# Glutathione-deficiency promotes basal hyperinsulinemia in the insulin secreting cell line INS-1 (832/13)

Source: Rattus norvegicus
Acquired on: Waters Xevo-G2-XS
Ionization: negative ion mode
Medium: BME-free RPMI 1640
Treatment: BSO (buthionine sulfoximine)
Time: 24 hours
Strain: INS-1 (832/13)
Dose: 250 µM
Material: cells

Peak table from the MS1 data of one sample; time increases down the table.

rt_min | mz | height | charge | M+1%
4.36 | 339.262 | 6.5e3 | - | -
4.36 | 1140.764 | 6.3e3 | - | -
4.36 | 139.974 | 6.3e3 | - | -
4.36 | 647.339 | 6.2e3 | - | -
4.36 | 745.128 | 6.1e3 | - | -
4.36 | 1158.717 | 6.1e3 | 1 | 39
4.36 | 898.764 | 5.7e3 | - | -
4.36 | 433.906 | 5.3e3 | - | -
4.37 | 984.743 | 1.6e4 | - | -
4.37 | 1014.744 | 9.8e3 | 1 | 24
4.37 | 967.732 | 7.5e3 | - | -
4.39 | 735.906 | 2.1e4 | 1 | 17
4.39 | 336.970 | 9.7e3 | - | -
4.39 | 833.885 | 8.3e3 | - | -
4.39 | 434.947 | 7.8e3 | - | -
4.39 | 835.883 | 5.6e3 | - | -
4.39 | 819.869 | 5.3e3 | - | -
4.39 | 396.978 | 5.2e3 | - | -
4.39 | 637.929 | 2.6e4 | 1 | 17
4.39 | 623.913 | 1.2e4 | - | -
4.39 | 721.889 | 1.1e4 | - | -
4.39 | 723.886 | 5.3e3 | - | -
4.40 | 441.975 | 8.2e4 | 1 | 9
4.40 | 539.950 | 6.4e4 | 1 | 13
4.40 | 525.934 | 2.4e4 | - | -
4.40 | 343.998 | 2.2e4 | 1 | 12
4.40 | 527.933 | 7.7e3 | - | -
4.40 | 971.795 | 5.4e3 | - | -
4.40 | 427.958 | 2.7e4 | - | -
4.40 | 429.957 | 6.8e3 | - | -
4.40 | 511.920 | 4.9e3 | - | -
4.41 | 531.004 | 9.1e3 | - | -
4.41 | 329.983 | 6.5e3 | - | -
4.41 | 628.981 | 6.2e3 | - | -
4.41 | 153.058 | 5.0e3 | - | -
4.42 | 230.047 | 9.7e3 | - | -
4.42 | 340.068 | 7.9e3 | - | -
4.42 | 405.109 | 5.4e3 | 1 | 20
4.43 | 299.138 | 1.1e4 | 1 | 15
4.43 | 232.004 | 8.1e4 | 1 | 7
4.43 | 251.071 | 2.0e4 | 1 | 10
4.44 | 319.081 | 1.8e4 | 1 | 13
4.44 | 216.031 | 9.1e3 | - | -
4.45 | 168.032 | 6.2e3 | - | -
4.46 | 255.232 | 6.4e3 | 1 | 19
4.47 | 212.223 | 1.4e4 | - | -
4.48 | 181.994 | 1.8e4 | 1 | 7
4.48 | 139.983 | 1.6e4 | - | -
4.48 | 248.993 | 1.5e4 | 1 | 8
4.48 | 221.976 | 6.5e3 | - | -
4.50 | 201.025 | 3.4e4 | 1 | 18
4.50 | 187.009 | 6.2e3 | - | -
4.51 | 302.035 | 3.6e4 | 1 | 15
4.51 | 190.036 | 7.5e3 | - | -
4.53 | 209.092 | 7.7e3 | - | -
4.54 | 214.070 | 1.5e4 | - | -
4.54 | 329.136 | 7.3e3 | - | -
4.54 | 172.956 | 5.7e3 | 1 | 14
4.55 | 248.973 | 9.7e3 | - | -
4.57 | 281.106 | 8.5e3 | - | -
4.57 | 323.043 | 5.7e3 | - | -
4.57 | 307.084 | 2.8e4 | - | -
4.57 | 383.063 | 2.4e4 | - | -
4.57 | 277.073 | 1.4e4 | - | -
4.57 | 179.054 | 7.2e3 | - | -
4.57 | 181.071 | 7.1e3 | - | -
4.58 | 215.033 | 5.8e4 | 1 | 6
4.58 | 328.045 | 1.7e4 | - | -
4.58 | 375.141 | 8.0e3 | 1 | 16
4.58 | 349.095 | 7.6e3 | - | -
4.58 | 306.088 | 6.3e3 | - | -
4.58 | 367.456 | 6.3e3 | - | -
4.59 | 473.120 | 5.9e3 | - | -
4.60 | 531.179 | 9.7e3 | 1 | 26
4.60 | 460.141 | 9.3e3 | 1 | 27
4.60 | 558.180 | 8.2e3 | 1 | 27
4.60 | 272.998 | 7.5e3 | - | -
4.60 | 487.143 | 7.0e3 | - | -
4.60 | 629.217 | 6.0e3 | - | -
4.60 | 514.173 | 8.8e3 | - | -
4.60 | 237.090 | 6.3e3 | - | -
4.61 | 164.071 | 3.9e4 | 1 | 9
4.61 | 396.004 | 1.7e4 | 1 | 19
4.61 | 286.061 | 1.5e4 | - | -
4.61 | 759.915 | 5.2e3 | - | -
4.61 | 326.123 | 2.5e4 | 1 | 16
4.61 | 236.092 | 1.7e4 | - | -
4.61 | 596.943 | 5.8e3 | 1 | 15
4.61 | 166.017 | 5.1e3 | - | -
4.62 | 124.263 | 6.3e4 | - | -
4.62 | 775.891 | 2.0e4 | 1 | 17
4.62 | 309.111 | 1.6e4 | 1 | 9
4.62 | 106.979 | 1.0e4 | - | -
4.62 | 938.862 | 9.3e3 | 1 | 19
4.62 | 211.129 | 7.3e3 | - | -
4.62 | 1101.833 | 5.5e3 | - | -
4.62 | 287.979 | 5.7e4 | - | -
4.62 | 612.919 | 3.9e4 | 1 | 11
4.62 | 124.745 | 2.5e4 | - | -
4.62 | 489.094 | 2.2e4 | 1 | 17
4.62 | 81.951 | 5.3e3 | - | -
4.63 | 287.149 | 6.5e4 | - | -
4.63 | 307.084 | 3.8e4 | - | -
4.63 | 399.064 | 2.7e4 | 1 | 18
4.63 | 449.947 | 1.1e4 | - | -
4.63 | 328.106 | 1.1e4 | - | -
4.63 | 306.086 | 8.8e3 | - | -
4.63 | 323.044 | 5.3e4 | - | -
4.63 | 293.033 | 3.7e4 | - | -
4.63 | 365.053 | 2.3e4 | - | -
4.63 | 311.013 | 2.2e4 | - | -
4.63 | 277.073 | 1.8e4 | - | -
4.63 | 547.924 | 1.7e4 | - | -
4.63 | 443.120 | 1.3e4 | - | -
4.63 | 349.094 | 9.8e3 | - | -
4.63 | 645.899 | 7.1e3 | - | -
4.63 | 533.910 | 6.8e3 | - | -
4.63 | 710.893 | 5.6e3 | - | -
4.64 | 482.928 | 1.8e4 | - | -
4.64 | 580.907 | 1.0e4 | - | -
4.64 | 484.929 | 5.4e3 | - | -
4.64 | 221.985 | 5.5e4 | 1 | 4
4.64 | 417.938 | 2.2e4 | 1 | 9
4.64 | 482.932 | 1.8e4 | - | -
4.64 | 207.967 | 1.5e4 | - | -
4.64 | 113.023 | 1.2e4 | 1 | 8
4.64 | 515.912 | 1.1e4 | 1 | 13
4.64 | 539.987 | 1.0e4 | 1 | 18
4.64 | 468.917 | 9.3e3 | 1 | 10
4.64 | 161.045 | 8.2e3 | - | -
4.64 | 501.898 | 6.5e3 | - | -
4.64 | 319.959 | 6.4e3 | - | -
4.64 | 566.893 | 5.3e3 | - | -
4.65 | 352.943 | 2.0e4 | 1 | 10
4.65 | 254.967 | 1.5e4 | - | -
4.65 | 474.993 | 1.3e4 | 1 | 15
4.65 | 142.973 | 1.2e4 | - | -
4.65 | 403.921 | 1.0e4 | - | -
4.65 | 338.929 | 9.0e3 | - | -
4.65 | 450.918 | 8.0e3 | - | -
4.65 | 572.971 | 6.6e3 | - | -
4.65 | 285.123 | 5.6e3 | - | -
4.65 | 303.078 | 2.0e4 | 1 | 11
4.65 | 276.123 | 1.9e4 | - | -
4.65 | 524.117 | 1.6e4 | - | -
4.65 | 532.053 | 1.6e4 | 1 | 18
4.65 | 581.178 | 1.6e4 | 1 | 23
4.65 | 589.112 | 1.4e4 | 1 | 23
4.65 | 460.977 | 8.0e3 | 1 | 18
4.65 | 597.043 | 7.2e3 | - | -
4.65 | 453.042 | 6.6e3 | - | -
4.65 | 184.059 | 6.4e3 | - | -
4.65 | 507.977 | 5.6e3 | - | -
4.65 | 395.988 | 5.6e3 | - | -
4.65 | 391.124 | 5.5e3 | 1 | 30
4.65 | 312.024 | 5.3e3 | - | -
4.66 | 200.033 | 5.2e4 | - | -
4.66 | 271.404 | 1.9e4 | - | -
4.66 | 410.003 | 1.1e4 | 1 | 14
4.66 | 467.060 | 8.4e3 | 1 | 18
4.66 | 518.039 | 7.2e3 | - | -
4.66 | 426.141 | 7.1e3 | - | -
4.66 | 256.135 | 6.7e3 | - | -
4.66 | 372.199 | 7.0e3 | - | -
4.66 | 315.140 | 5.4e3 | - | -
4.67 | 365.053 | 3.5e4 | - | -
4.67 | 296.136 | 2.9e4 | 1 | 12
4.67 | 116.318 | 1.6e4 | - | -
4.67 | 251.104 | 1.3e4 | - | -
4.67 | 198.075 | 1.2e4 | - | -
4.67 | 376.129 | 7.8e3 | - | -
4.67 | 490.136 | 7.6e3 | 1 | 23
4.67 | 433.075 | 6.9e3 | - | -
4.67 | 471.033 | 6.5e3 | 1 | 22
4.67 | 588.112 | 5.2e3 | - | -
4.67 | 323.045 | 5.9e4 | - | -
4.67 | 264.027 | 3.8e4 | - | -
4.67 | 293.033 | 3.6e4 | 1 | 15
4.67 | 121.087 | 1.7e4 | - | -
4.67 | 305.033 | 1.1e4 | - | -
4.67 | 316.000 | 9.3e3 | 1 | 10
4.67 | 443.126 | 8.2e3 | - | -
4.67 | 373.054 | 6.2e3 | 1 | 20
4.68 | 385.065 | 1.0e4 | - | -
4.68 | 319.126 | 9.7e3 | 1 | 19
4.68 | 433.079 | 6.4e3 | - | -
4.68 | 562.065 | 6.6e3 | - | -
4.68 | 656.082 | 5.1e3 | 1 | 35
4.69 | 163.039 | 7.0e4 | - | -
4.69 | 180.310 | 5.9e4 | - | -
4.69 | 399.297 | 4.3e4 | 1 | 6
4.69 | 119.048 | 2.7e4 | - | -
4.69 | 421.075 | 2.1e4 | 1 | 18
4.69 | 189.095 | 1.8e4 | - | -
4.69 | 408.127 | 1.2e4 | 1 | 16
4.69 | 399.457 | 1.0e4 | - | -
4.69 | 188.092 | 8.7e3 | - | -
4.69 | 253.997 | 7.5e3 | - | -
4.69 | 93.033 | 7.3e3 | 1 | 10
4.69 | 407.121 | 5.2e3 | - | -
4.70 | 440.126 | 7.8e4 | 1 | 16
4.70 | 384.066 | 5.8e4 | - | -
4.70 | 327.061 | 1.1e4 | - | -
4.70 | 262.068 | 1.1e4 | - | -
4.70 | 281.017 | 7.6e3 | - | -
4.70 | 254.000 | 7.4e3 | - | -
4.70 | 386.063 | 7.2e3 | 1 | 18
4.71 | 207.100 | 1.0e4 | - | -
4.71 | 303.108 | 2.0e4 | 1 | 16
4.71 | 424.152 | 1.5e4 | 1 | 23
4.71 | 203.082 | 6.9e3 | 1 | 18
4.71 | 202.047 | 5.2e3 | - | -
4.72 | 481.157 | 1.3e4 | 1 | 21
4.72 | 255.232 | 6.3e3 | - | -
4.72 | 279.187 | 4.9e3 | - | -
4.72 | 481.152 | 1.2e4 | 1 | 22
4.73 | 120.047 | 3.8e4 | - | -
4.73 | 465.181 | 8.2e3 | 1 | 22
4.73 | 196.060 | 1.9e4 | 1 | 14
4.74 | 401.159 | 2.4e4 | 1 | 17
4.75 | 268.092 | 2.7e4 | 1 | 14
4.75 | 313.117 | 1.0e4 | 1 | 22
4.75 | 349.094 | 2.6e4 | 1 | 15
4.75 | 276.076 | 8.2e3 | - | -
4.75 | 348.097 | 6.1e3 | - | -
4.76 | 368.307 | 1.6e4 | - | -
4.76 | 214.071 | 1.5e4 | - | -
4.76 | 225.052 | 1.4e4 | 1 | 13
4.76 | 367.456 | 5.3e4 | - | -
4.76 | 401.075 | 2.1e4 | 1 | 19
4.77 | 282.134 | 5.1e4 | - | -
4.77 | 368.465 | 1.6e4 | - | -
4.77 | 186.091 | 7.3e3 | - | -
4.77 | 289.075 | 6.2e3 | - | -
4.77 | 333.049 | 5.9e3 | - | -
4.77 | 187.041 | 5.6e3 | - | -
4.77 | 206.081 | 5.0e4 | 1 | 11
4.77 | 144.081 | 6.2e3 | - | -
4.78 | 277.073 | 3.7e4 | - | -
4.78 | 229.144 | 9.5e3 | - | -
4.78 | 347.065 | 1.1e4 | - | -
4.78 | 388.093 | 6.0e3 | - | -
4.78 | 291.005 | 5.6e3 | - | -
4.78 | 493.126 | 5.3e3 | 1 | 23
4.79 | 306.087 | 2.3e4 | - | -
4.79 | 477.148 | 1.1e4 | 1 | 23
4.79 | 247.061 | 7.2e3 | - | -
4.79 | 454.132 | 6.8e3 | 1 | 30
4.79 | 518.129 | 6.6e3 | 1 | 22
4.80 | 372.119 | 2.4e4 | 1 | 30
4.80 | 275.032 | 9.3e3 | - | -
4.81 | 408.089 | 9.4e3 | 1 | 31
4.81 | 128.295 | 7.8e4 | - | -
4.81 | 128.784 | 3.3e4 | - | -
4.81 | 133.050 | 1.7e4 | - | -
4.81 | 279.362 | 1.6e4 | - | -
4.81 | 446.055 | 8.2e3 | 1 | 15
4.81 | 597.081 | 8.1e3 | 1 | 23
4.82 | 430.084 | 1.7e4 | - | -
4.82 | 210.036 | 1.5e4 | - | -
4.83 | 146.045 | 2.2e4 | 1 | 8
4.83 | 248.970 | 9.5e3 | - | -
4.84 | 297.070 | 4.7e4 | 1 | 12
4.84 | 248.973 | 8.6e3 | - | -
4.84 | 464.170 | 9.6e3 | 1 | 31
4.84 | 491.167 | 9.5e3 | - | -
4.84 | 255.232 | 5.6e3 | - | -
4.85 | 404.090 | 4.8e4 | 1 | 13
4.85 | 114.055 | 2.8e4 | 1 | 6
4.85 | 141.016 | 1.6e4 | 1 | 6
4.85 | 443.164 | 1.4e4 | - | -
4.85 | 322.068 | 5.9e4 | - | -
4.85 | 130.086 | 2.4e4 | 1 | 6
4.85 | 552.219 | 2.2e4 | - | -
4.85 | 384.086 | 1.4e4 | - | -
4.85 | 202.108 | 5.6e3 | - | -
4.86 | 644.262 | 7.7e3 | - | -
4.86 | 600.227 | 7.5e3 | - | -
4.86 | 671.261 | 6.3e3 | 1 | 32
4.86 | 480.191 | 5.9e3 | - | -
4.86 | 742.298 | 5.1e3 | 1 | 39
4.86 | 515.143 | 4.4e4 | 1 | 16
4.86 | 564.220 | 2.3e4 | 1 | 27
4.86 | 1033.311 | 2.3e4 | 1 | 37
4.86 | 541.207 | 1.0e4 | 1 | 26
4.86 | 736.262 | 9.1e3 | - | -
4.86 | 1049.284 | 8.0e3 | 1 | 39
4.86 | 573.228 | 7.9e3 | 1 | 36
4.86 | 560.213 | 5.3e3 | 1 | 33
4.86 | 490.182 | 5.1e3 | - | -
4.87 | 335.068 | 2.6e4 | 1 | 11
4.87 | 603.235 | 1.5e4 | - | -
4.87 | 773.227 | 2.7e4 | 1 | 28
4.88 | 514.149 | 4.2e4 | - | -
4.88 | 588.207 | 9.2e3 | 1 | 30
4.88 | 350.109 | 7.5e3 | 1 | 19
4.88 | 513.374 | 7.0e3 | - | -
4.88 | 475.411 | 3.9e4 | 1 | 5
4.88 | 475.587 | 1.2e4 | - | -
4.89 | 79.956 | 3.1e4 | - | -
4.89 | 246.399 | 1.1e4 | - | -
4.90 | 207.079 | 5.2e4 | 1 | 8
4.90 | 193.063 | 4.7e4 | - | -
4.90 | 235.077 | 3.6e4 | 1 | 10
4.90 | 242.624 | 3.4e4 | - | -
4.90 | 244.621 | 1.3e4 | - | -
4.90 | 106.979 | 8.9e3 | - | -
4.90 | 177.032 | 7.3e3 | - | -
4.91 | 181.995 | 2.2e4 | 1 | 8
4.92 | 302.037 | 7.1e4 | 1 | 8
4.92 | 757.761 | 2.7e4 | - | -
4.92 | 1017.658 | 5.7e4 | - | -
4.92 | 562.117 | 3.2e4 | - | -
4.92 | 519.152 | 2.4e4 | - | -
4.92 | 552.220 | 1.7e4 | - | -
4.92 | 855.235 | 5.3e3 | - | -
4.93 | 1181.342 | 5.4e4 | 1 | 41
4.93 | 295.048 | 2.3e4 | - | -
4.93 | 341.077 | 1.7e4 | - | -
4.93 | 683.157 | 1.0e4 | - | -
4.93 | 297.047 | 7.8e3 | - | -
4.93 | 483.324 | 6.9e4 | - | -
4.93 | 401.300 | 4.9e4 | - | -
4.93 | 1013.156 | 2.3e4 | 1 | 32
4.93 | 505.081 | 2.3e4 | - | -
4.93 | 1177.165 | 2.1e4 | - | -
4.93 | 931.154 | 1.9e4 | - | -
4.93 | 423.077 | 1.6e4 | - | -
4.93 | 671.067 | 1.2e4 | - | -
4.93 | 847.172 | 7.0e3 | - | -
4.93 | 849.154 | 6.7e3 | - | -
4.93 | 655.071 | 5.1e3 | - | -
4.94 | 917.081 | 5.5e4 | 1 | 27
4.94 | 1071.201 | 5.5e4 | - | -
4.94 | 835.078 | 5.1e4 | - | -
4.94 | 565.344 | 5.0e4 | - | -
4.94 | 753.073 | 3.3e4 | 1 | 20
4.94 | 587.085 | 1.7e4 | - | -
4.94 | 669.089 | 1.5e4 | 1 | 21
4.94 | 751.092 | 7.6e3 | - | -
4.94 | 729.384 | 5.8e3 | - | -
4.94 | 1081.089 | 6.3e4 | 1 | 26
4.94 | 999.085 | 5.8e4 | - | -
4.94 | 1163.094 | 5.5e4 | 1 | 29
4.94 | 413.002 | 5.7e3 | - | -
4.95 | 1158.965 | 1.4e4 | - | -
4.95 | 1059.132 | 1.0e4 | - | -
4.95 | 994.962 | 8.2e3 | - | -
4.95 | 926.969 | 6.9e3 | - | -
4.95 | 112.984 | 6.9e3 | - | -
4.95 | 478.974 | 5.4e3 | - | -
4.95 | 1057.126 | 8.4e4 | - | -
4.95 | 642.981 | 5.8e4 | 1 | 14
4.95 | 1139.131 | 5.5e4 | 1 | 30
4.95 | 874.976 | 3.3e4 | 1 | 20
4.95 | 792.972 | 3.0e4 | 1 | 16
4.95 | 1090.978 | 2.3e4 | 1 | 29
4.95 | 710.969 | 2.2e4 | 1 | 18
4.95 | 1008.971 | 1.6e4 | - | -
4.95 | 1076.961 | 1.3e4 | 1 | 26
4.95 | 957.981 | 8.1e3 | - | -
4.96 | 591.016 | 2.5e4 | 1 | 18
4.96 | 628.961 | 1.3e4 | - | -
4.96 | 942.971 | 9.5e3 | - | -
4.96 | 658.998 | 8.9e3 | - | -
4.96 | 577.003 | 8.9e3 | - | -
4.96 | 575.992 | 8.8e3 | - | -
4.96 | 1106.967 | 6.6e3 | - | -
4.96 | 276.991 | 6.2e4 | - | -
4.96 | 225.025 | 1.2e4 | - | -
4.96 | 608.986 | 9.2e3 | - | -
4.96 | 263.010 | 7.1e3 | - | -
4.96 | 1106.976 | 7.0e3 | - | -
4.96 | 1173.984 | 6.7e3 | 1 | 57
4.97 | 971.999 | 3.1e4 | - | -
4.97 | 956.981 | 3.6e4 | - | -
4.97 | 1038.984 | 3.6e4 | 1 | 25
4.97 | 891.000 | 8.3e3 | - | -
4.97 | 860.964 | 7.8e3 | - | -
4.97 | 778.959 | 7.2e3 | - | -
4.97 | 1025.999 | 5.0e3 | - | -
4.98 | 455.229 | 3.7e4 | - | -
4.98 | 1120.988 | 2.9e4 | - | -
4.98 | 1136.006 | 2.9e4 | - | -
4.98 | 59.014 | 2.0e4 | - | -
4.98 | 890.990 | 8.1e3 | - | -
4.98 | 771.020 | 7.3e3 | - | -
4.98 | 808.992 | 6.2e3 | - | -
4.98 | 128.002 | 6.1e3 | - | -
4.98 | 224.021 | 7.9e4 | - | -
4.98 | 375.014 | 1.7e4 | - | -
4.98 | 741.004 | 1.2e4 | - | -
4.98 | 526.985 | 7.0e3 | - | -
4.98 | 958.976 | 5.2e3 | - | -
4.99 | 922.982 | 5.7e3 | - | -
4.99 | 388.391 | 2.2e4 | - | -
4.99 | 306.202 | 1.6e4 | - | -
4.99 | 634.705 | 1.3e4 | - | -
4.99 | 444.982 | 5.6e3 | - | -
5.00 | 388.226 | 5.0e4 | - | -
